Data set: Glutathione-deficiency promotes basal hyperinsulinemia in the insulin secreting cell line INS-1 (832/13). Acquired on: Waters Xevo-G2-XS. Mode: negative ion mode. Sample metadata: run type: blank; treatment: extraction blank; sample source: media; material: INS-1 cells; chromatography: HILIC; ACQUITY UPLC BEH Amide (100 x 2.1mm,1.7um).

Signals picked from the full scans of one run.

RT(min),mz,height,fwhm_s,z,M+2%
5.37,528.105,4.1e3,3,1,-
5.37,364.101,3.5e3,3,-,-
5.37,304.078,3.2e3,3,-,-
5.37,321.064,3.2e3,3,-,-
5.37,410.106,2.2e4,3,1,-
5.37,400.111,1.9e4,4,-,-
5.37,160.075,1.3e4,3,1,-
5.37,196.993,1.1e4,6,-,-
5.37,522.168,8.8e3,2,-,-
5.37,225.049,7.2e3,3,-,-
5.37,438.160,6.4e3,2,-,-
5.37,202.086,6.2e3,3,-,-
5.37,707.223,4.8e3,2,1,-
5.37,602.206,4.4e3,2,-,-
5.37,458.175,3.8e3,3,-,-
5.37,310.096,3.7e3,7,-,-
5.38,239.065,2.3e4,2,-,-
5.38,242.037,1.7e4,3,-,-
5.38,157.060,1.3e4,3,-,-
5.38,337.111,7.8e3,2,1,-
5.38,180.065,6.5e3,7,-,-
5.38,130.086,5.1e3,42,-,-
5.38,179.043,5.0e3,3,-,-
5.38,91.048,4.4e3,3,-,-
5.38,403.071,3.7e3,2,-,-
5.38,134.045,3.6e3,6,-,-
5.38,485.078,3.5e3,3,-,-
5.38,602.196,3.4e3,3,1,-
5.38,417.141,7.8e3,3,-,-
5.38,386.083,6.8e3,6,-,-
5.38,116.070,6.5e3,5,-,-
5.38,334.140,4.2e3,16,1,-
5.39,238.094,2.3e4,8,-,-
5.39,283.104,4.1e3,4,1,-
5.40,268.092,3.6e3,2,-,-
5.41,322.068,2.1e4,6,1,7
5.42,201.024,7.7e3,13,-,-
5.42,190.037,3.7e3,27,-,-
5.42,172.956,2.5e4,7,-,-
5.42,154.946,1.5e4,7,-,-
